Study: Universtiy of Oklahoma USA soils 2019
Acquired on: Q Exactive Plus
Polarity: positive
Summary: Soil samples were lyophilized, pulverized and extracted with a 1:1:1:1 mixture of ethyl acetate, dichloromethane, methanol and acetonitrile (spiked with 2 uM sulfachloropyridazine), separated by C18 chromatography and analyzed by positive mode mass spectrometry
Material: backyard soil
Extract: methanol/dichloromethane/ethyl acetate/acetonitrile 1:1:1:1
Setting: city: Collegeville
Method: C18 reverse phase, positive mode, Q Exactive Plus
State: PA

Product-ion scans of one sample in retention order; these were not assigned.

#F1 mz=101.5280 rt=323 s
56.9654 100
70.0131 15
79.0183 46
88.0235 16

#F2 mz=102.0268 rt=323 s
56.9655 100
70.0132 13
79.0184 45
88.0235 22

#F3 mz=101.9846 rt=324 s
56.9655 100
70.0130 14
79.0184 48
88.0235 25

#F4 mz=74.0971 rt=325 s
56.0502 20
57.0342 10
60.9440 1
74.0970 100

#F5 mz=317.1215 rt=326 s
220.0549 5
228.0739 4
229.0818 23
237.0580 25
240.0619 8
242.0899 3
258.0721 7
275.0744 58
317.1214 100

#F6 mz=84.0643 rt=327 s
56.0502 100
67.0550 4
78.0223 4
79.0599 4

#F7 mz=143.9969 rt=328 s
84.9601 100
85.0399 5
98.0603 13
98.0967 5
102.9706 17
120.9807 5
125.9863 6

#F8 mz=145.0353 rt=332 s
78.9975 7
97.0079 13
121.9662 8
122.0193 100
145.0351 18

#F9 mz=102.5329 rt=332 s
56.9655 100
70.0131 10
79.0184 38
88.0235 18

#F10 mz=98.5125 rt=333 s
56.9655 100

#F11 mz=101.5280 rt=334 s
56.9655 100
70.0131 16
79.0183 50
88.0235 17

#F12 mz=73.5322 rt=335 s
56.0502 100
57.0342 48
58.3101 15
58.3804 14
62.8147 12

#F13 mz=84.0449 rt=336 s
56.0502 18
84.0448 100

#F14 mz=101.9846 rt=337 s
56.9655 100
70.0131 11
79.0183 52
88.0235 25

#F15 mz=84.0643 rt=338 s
56.0502 100
66.0519 4

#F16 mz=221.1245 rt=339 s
56.9655 16
90.9770 100
156.9746 10
171.0930 7
174.9848 66
179.9902 7
198.0010 29

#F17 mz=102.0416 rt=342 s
56.9655 100
70.0132 13
79.0184 45
88.0236 18

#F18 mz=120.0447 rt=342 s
69.9127 60
92.0498 14
102.0917 100
120.0446 14

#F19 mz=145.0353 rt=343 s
62.9298 5
78.9975 7
97.0080 14
104.0087 4
121.9662 10
122.0193 100
145.0352 19

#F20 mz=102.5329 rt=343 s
56.9655 100
70.0132 13
79.0184 39
88.0235 19

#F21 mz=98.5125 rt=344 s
56.9655 100

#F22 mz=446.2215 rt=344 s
56.9655 54
329.1786 10
347.1890 36
359.1873 6
365.1988 34
377.2010 10
405.1944 100
423.2050 38
446.2227 22

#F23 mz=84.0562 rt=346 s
56.0502 71
56.9907 3
84.0560 100

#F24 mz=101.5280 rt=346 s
56.9655 100
70.0131 14
79.0183 48
88.0235 17

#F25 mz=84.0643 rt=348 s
56.0502 100

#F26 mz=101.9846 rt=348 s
56.9655 100
70.0131 13
79.0184 46
88.0235 23

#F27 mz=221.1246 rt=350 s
56.9655 19
90.9770 100
156.9741 8
171.0925 8
174.9846 55
179.9899 7
180.0985 8
198.0009 32

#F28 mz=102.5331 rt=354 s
56.9655 100
70.0132 12
79.0184 47
88.0236 17

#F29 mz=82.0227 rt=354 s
56.9655 100
59.6175 6
60.5633 6
65.9424 7
67.2894 5
67.5106 14
71.5894 14
79.4091 6

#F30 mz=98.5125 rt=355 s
56.9655 100

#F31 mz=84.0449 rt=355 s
56.0502 22
84.0448 100

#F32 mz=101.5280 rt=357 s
56.9655 100
70.0131 14
79.0183 45
88.0235 17

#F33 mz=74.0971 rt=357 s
56.0501 17
57.0342 8
57.0705 2
60.0785 1
74.0969 100

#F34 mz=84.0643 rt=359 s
56.0502 100

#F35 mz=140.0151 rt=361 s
56.9655 36
57.9356 4
71.0725 5
74.0969 100
114.0893 5
116.9721 11

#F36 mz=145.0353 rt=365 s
62.9298 7
78.9975 6
97.0079 14
121.9662 14
122.0193 100
145.0351 22

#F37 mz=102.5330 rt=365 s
56.9655 100
70.0131 12
79.0184 34
88.0235 22

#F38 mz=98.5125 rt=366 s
56.9655 100

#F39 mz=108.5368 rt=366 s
56.9654 28
67.0547 59
86.0067 100
88.0239 14

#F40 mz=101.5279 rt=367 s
56.9655 100
59.0610 4
70.0131 14
79.0183 46
88.0235 17

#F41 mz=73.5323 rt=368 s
53.3096 11
56.0502 100
57.0342 44
60.5499 10
67.2668 13
68.8699 11
71.2967 33

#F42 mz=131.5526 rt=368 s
69.0704 5
78.9976 5
86.0968 49
97.0079 13
99.0036 48
104.0089 4
122.0193 100

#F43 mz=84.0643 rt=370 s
56.0502 100

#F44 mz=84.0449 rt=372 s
56.0502 20
69.0780 1
75.8923 1
84.0448 100

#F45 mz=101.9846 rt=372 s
56.9655 100
70.0131 13
79.0184 49
88.0235 25

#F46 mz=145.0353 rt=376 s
62.9297 8
78.9975 7
97.0079 14
121.9663 18
122.0193 100
145.0351 23

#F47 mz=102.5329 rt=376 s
56.9655 100
70.0132 8
79.0184 28
88.0237 15

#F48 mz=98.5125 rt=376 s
56.9655 100
57.0455 4

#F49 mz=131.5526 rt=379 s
78.9976 6
80.9932 6
86.0969 66
97.0080 13
99.0036 56
122.0193 100

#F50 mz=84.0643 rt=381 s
56.0502 100

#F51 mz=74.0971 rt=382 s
56.0502 16
57.0342 7
57.0706 1
74.0970 100

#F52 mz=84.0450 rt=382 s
56.0502 20
84.0448 100

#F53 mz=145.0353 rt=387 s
62.9297 7
78.9975 5
97.0079 13
104.0085 5
121.9663 24
122.0193 100
145.0352 21

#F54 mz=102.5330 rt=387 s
56.9655 100
70.0131 12
79.0184 34
88.0234 14

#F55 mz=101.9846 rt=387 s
56.9655 100
70.0132 12
79.0183 45
88.0235 23

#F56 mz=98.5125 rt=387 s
56.9655 100

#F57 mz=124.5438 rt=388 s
83.0608 100
84.0448 13
84.0559 23
107.0606 24

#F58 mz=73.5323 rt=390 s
56.0502 100
56.0582 24
57.0343 32
57.0704 14
61.8774 14
68.2834 15
71.1796 30

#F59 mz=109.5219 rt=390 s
72.9377 5
77.9992 12
87.0044 100
96.0097 12

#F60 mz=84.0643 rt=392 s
56.0502 100

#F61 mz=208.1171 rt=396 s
84.9601 100
102.9705 15
120.9810 4
125.9862 18
143.9967 24
167.0126 9

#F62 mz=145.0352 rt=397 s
62.9297 16
78.9975 5
97.0079 14
121.9662 29
122.0193 100
145.0351 27

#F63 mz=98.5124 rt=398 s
56.9655 100
57.0454 6
